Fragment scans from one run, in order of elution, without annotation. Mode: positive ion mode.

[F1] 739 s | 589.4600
* 348.2520,27
* 349.2560,42
* 385.1793,141
* 449.3510,6
* 453.1680,31
* 589.4628,999

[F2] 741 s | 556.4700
* 80.9481,61
* 87.9771,9
* 90.9769,86
* 158.9646,64
* 182.2119,6
* 216.9230,106
* 220.9531,14
* 226.9520,113
* 237.9811,6
* 352.8997,12
* 447.4353,9
* 556.4724,999

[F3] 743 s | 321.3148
* 81.0699,312
* 83.0858,316
* 85.1013,43
* 93.0697,53
* 95.0856,327
* 97.1014,364
* 107.0859,26
* 109.1014,220
* 111.0806,44
* 111.1169,159
* 113.0964,26
* 121.1012,132
* 123.1169,103
* 135.1170,107
* 145.9449,25
* 149.1329,42
* 155.9207,33
* 184.8896,221
* 234.1296,28
* 303.3053,294
* 307.7971,30
* 321.3156,999

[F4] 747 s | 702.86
* 90.9767,343
* 158.9642,500
* 226.9519,999
* 294.9396,59
* 362.9270,200
* 430.9124,41

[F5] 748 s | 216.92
* 80.9481,999
* 90.9768,289

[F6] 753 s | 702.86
* 90.9768,377
* 158.9645,555
* 226.9520,999
* 294.9392,40
* 362.9269,230
* 430.9157,59

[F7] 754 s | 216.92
* 80.9481,999
* 90.9768,277

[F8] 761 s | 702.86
* 90.9768,400
* 158.9645,519
* 226.9521,999
* 294.9379,60
* 362.9270,201
* 430.9156,48

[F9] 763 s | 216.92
* 80.9482,999
* 90.9768,254

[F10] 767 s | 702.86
* 90.9768,362
* 158.9644,511
* 226.9520,999
* 294.9395,50
* 362.9272,201
* 430.9141,46

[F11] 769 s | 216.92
* 80.9481,999
* 90.9768,257

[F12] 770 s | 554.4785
* 76.0396,999
* 81.0702,137
* 83.0858,199
* 93.0699,42
* 95.0855,104
* 97.1014,163
* 107.0857,81
* 109.1014,47
* 111.1171,51
* 121.1015,243
* 123.1168,48
* 135.1169,143
* 149.1330,41
* 219.2113,189
* 237.2217,386
* 312.2531,793
* 330.2638,252
* 447.3439,41

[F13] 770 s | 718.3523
* 104.1071,183
* 312.2534,51
* 334.2337,306
* 464.4513,43
* 590.4402,999
* 718.3553,307

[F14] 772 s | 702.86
* 90.9768,358
* 158.9645,516
* 226.9521,999
* 362.9275,181

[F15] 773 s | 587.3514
* 261.1820,49
* 297.1589,59
* 311.1652,478
* 313.1476,63
* 313.1806,999
* 347.1427,424
* 451.2484,153
* 519.2621,698
* 551.3752,460
* 587.3538,451

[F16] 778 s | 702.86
* 90.9768,373
* 158.9644,525
* 226.9520,999
* 294.9404,51
* 362.9271,190
* 430.9158,41
* 635.4509,51

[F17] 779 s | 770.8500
* 90.9768,339
* 158.9644,531
* 226.9520,999
* 294.9386,40
* 362.9271,249
* 430.9136,104

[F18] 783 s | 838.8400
* 90.9768,254
* 158.9644,469
* 226.9520,999
* 294.9402,66
* 362.9267,280
* 430.9132,193

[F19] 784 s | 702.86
* 90.9768,472
* 158.9644,611
* 226.9520,999
* 294.9388,46
* 362.9271,160
* 430.9146,43

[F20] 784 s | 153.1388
* 79.9967,8
* 88.0044,12
* 89.0021,115
* 97.0097,7
* 98.0074,60
* 100.0142,16
* 101.0113,22
* 112.0181,37
* 117.9597,37
* 118.9675,7
* 135.9703,24
* 140.9757,12
* 153.1389,999

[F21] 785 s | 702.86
* 90.9768,174
* 158.9645,277
* 226.9521,999
* 362.9281,172
* 691.0490,73
* 691.3820,112
* 691.5533,84

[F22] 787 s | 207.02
* 84.9599,100
* 115.9643,999
* 116.9723,79
* 133.9749,442
* 156.9910,77
* 165.9913,79
* 171.9712,209
* 180.9766,40
* 183.9729,41
* 184.0028,135
* 192.9779,42
* 194.9665,45

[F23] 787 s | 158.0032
* 78.9972,156
* 97.0077,430
* 106.9920,633
* 125.0025,999

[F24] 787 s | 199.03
* 78.9972,68
* 97.0076,205
* 106.9919,585
* 125.0025,999
* 158.0029,519
* 176.0134,214

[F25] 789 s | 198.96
* 78.9972,63
* 97.0076,215
* 106.9920,555
* 125.0025,999
* 158.0029,484
* 176.0135,199
* 188.9731,42

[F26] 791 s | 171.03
* 78.9973,122
* 97.0077,820
* 120.0237,505
* 130.0080,599
* 148.0186,999

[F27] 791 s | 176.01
* 78.9973,54
* 97.0077,270
* 106.9920,399
* 125.0026,999
* 148.0186,120
* 158.0031,229
* 166.0293,111
* 176.0136,151

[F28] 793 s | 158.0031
* 78.9972,170
* 97.0077,446
* 106.9920,639
* 125.0025,999

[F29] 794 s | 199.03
* 78.9972,50
* 97.0076,189
* 106.9919,509
* 125.0025,999
* 158.0029,468
* 176.0134,225

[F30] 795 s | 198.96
* 78.9972,51
* 97.0076,211
* 106.9919,500
* 125.0025,999
* 158.0029,471
* 176.0134,216
* 188.9730,43

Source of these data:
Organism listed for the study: Pseudonitzschia
Acquired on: Q-Exactive
Study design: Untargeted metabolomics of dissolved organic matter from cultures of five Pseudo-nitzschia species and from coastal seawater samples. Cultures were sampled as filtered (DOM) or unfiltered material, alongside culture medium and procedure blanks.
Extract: unfiltered
Setting: coastal seawater site
Material: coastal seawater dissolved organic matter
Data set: Pseudonitzschia Metabolomes
